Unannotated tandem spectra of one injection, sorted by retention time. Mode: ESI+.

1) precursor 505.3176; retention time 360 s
MZ, rel_int [%]
85.102, 8
89.058, 8
95.086, 3
99.120, 3
125.095, 3
133.086, 5
177.107, 4
222.975, 4
291.196, 3
309.199, 2
379.164, 4
380.166, 4
395.221, 3
395.745, 3
397.167, 6
415.183, 16
433.195, 11
434.198, 2
438.201, 4
439.203, 4
451.210, 3
456.204, 5
458.211, 3
479.223, 2
481.260, 3
502.316, 3
503.354, 100
505.316, 67

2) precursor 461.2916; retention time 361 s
MZ, rel_int [%]
85.101, 8
89.061, 7
99.117, 4
102.068, 3
133.084, 14
141.160, 2
177.111, 8
188.103, 2
199.126, 3
221.134, 2
222.975, 2
258.992, 3
351.201, 2
379.161, 3
380.219, 2
397.173, 3
415.182, 8
415.356, 2
421.202, 2
433.192, 5
441.338, 4
442.342, 2
443.359, 2
458.275, 8
458.371, 3
458.781, 10
459.328, 71
461.289, 100

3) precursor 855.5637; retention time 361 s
MZ, rel_int [%]
89.062, 1
134.086, 2
184.070, 1
213.116, 1
278.213, 1
311.240, 1
313.273, 1
317.163, 1
393.208, 1
419.657, 1
469.740, 1
497.283, 1
509.309, 1
557.319, 1
631.356, 1
666.406, 1
735.441, 1
819.503, 1
823.459, 1
851.497, 1
851.561, 2
851.604, 2
852.565, 3
852.610, 1
853.469, 2
853.587, 21
853.687, 1
855.564, 100

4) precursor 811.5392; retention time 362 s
MZ, rel_int [%]
105.067, 1
457.445, 1
513.332, 1
573.339, 1
799.430, 1
807.430, 1
807.594, 2
807.665, 1
808.572, 1
809.523, 1
809.566, 1
811.539, 100

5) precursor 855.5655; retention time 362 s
MZ, rel_int [%]
89.062, 1
116.079, 1
155.059, 1
178.117, 1
184.078, 1
193.083, 1
199.083, 1
208.111, 1
215.090, 1
395.318, 1
399.224, 1
403.204, 1
428.200, 1
447.730, 1
469.228, 1
545.278, 1
559.245, 1
577.299, 1
646.811, 1
717.525, 1
739.371, 1
759.551, 1
851.568, 7
852.573, 5
853.505, 2
853.580, 15
853.677, 1
855.566, 100

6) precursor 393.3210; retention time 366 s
MZ, rel_int [%]
84.087, 4
85.102, 76
89.059, 34
90.057, 3
97.112, 3
99.117, 12
100.120, 3
107.065, 6
133.085, 33
141.162, 100
151.091, 5
157.100, 3
158.106, 5
177.112, 38
181.200, 9
186.104, 3
195.123, 81
196.128, 9
199.204, 8
225.037, 4
235.152, 7
253.131, 7
253.164, 63
312.185, 4
359.770, 3
362.688, 3
391.336, 7
393.325, 31

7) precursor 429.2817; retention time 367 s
MZ, rel_int [%]
85.068, 2
89.061, 4
95.074, 2
97.099, 2
123.122, 2
131.084, 2
133.101, 2
142.085, 2
151.092, 10
154.069, 2
154.085, 7
157.106, 2
175.146, 2
177.164, 2
187.141, 2
203.179, 3
240.142, 2
289.305, 2
347.315, 14
348.319, 2
371.278, 3
393.335, 2
410.337, 3
411.324, 3
413.304, 4
427.210, 5
427.328, 2
429.283, 100

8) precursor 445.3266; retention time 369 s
MZ, rel_int [%]
87.044, 4
95.083, 3
108.084, 3
117.089, 20
133.086, 2
145.097, 3
159.120, 3
175.134, 8
185.131, 3
201.164, 3
225.166, 3
240.192, 3
287.196, 3
312.258, 3
345.263, 2
369.298, 8
384.175, 2
397.305, 3
409.317, 2
409.345, 3
425.302, 2
425.351, 3
427.334, 4
429.314, 3
442.396, 3
443.221, 3
443.297, 100
443.357, 9

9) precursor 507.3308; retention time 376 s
MZ, rel_int [%]
89.063, 3
94.038, 2
115.061, 1
117.060, 2
141.044, 2
143.108, 2
167.104, 2
177.157, 1
184.070, 2
199.094, 3
210.102, 2
271.192, 2
295.202, 2
333.215, 2
419.260, 2
421.216, 3
465.227, 3
466.227, 2
469.385, 2
475.938, 2
476.040, 2
487.347, 2
503.234, 2
504.354, 2
504.805, 2
505.315, 4
505.358, 4
507.327, 100

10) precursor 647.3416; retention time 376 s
MZ, rel_int [%]
85.102, 2
107.084, 3
131.088, 3
133.085, 5
172.064, 2
175.142, 3
184.071, 3
239.089, 3
287.198, 2
350.187, 2
426.312, 2
453.328, 3
469.320, 2
471.345, 3
485.285, 2
527.393, 10
528.390, 4
543.376, 4
567.441, 3
568.390, 3
591.418, 2
644.347, 2
644.403, 41
644.514, 5
644.907, 25
645.407, 24
645.495, 2
647.340, 100

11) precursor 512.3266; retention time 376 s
MZ, rel_int [%]
83.084, 1
85.102, 6
89.058, 10
99.119, 2
131.067, 1
133.085, 8
141.162, 8
177.111, 4
188.101, 2
199.128, 1
221.141, 2
272.194, 2
309.195, 2
353.220, 1
373.205, 2
402.231, 1
435.370, 5
436.365, 1
475.364, 1
495.331, 1
496.326, 1
509.245, 2
509.315, 8
509.821, 3
510.259, 1
510.331, 3
510.825, 4
512.325, 100

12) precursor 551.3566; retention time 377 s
MZ, rel_int [%]
81.032, 2
95.047, 2
103.076, 3
116.960, 2
124.078, 2
125.093, 2
149.104, 2
183.121, 2
253.187, 2
265.141, 2
287.151, 2
353.222, 2
365.194, 2
395.228, 2
429.294, 2
438.737, 2
460.233, 2
465.249, 2
473.317, 3
525.285, 2
545.361, 2
547.845, 2
548.334, 3
548.384, 2
549.293, 3
549.346, 4
549.397, 3
551.354, 100
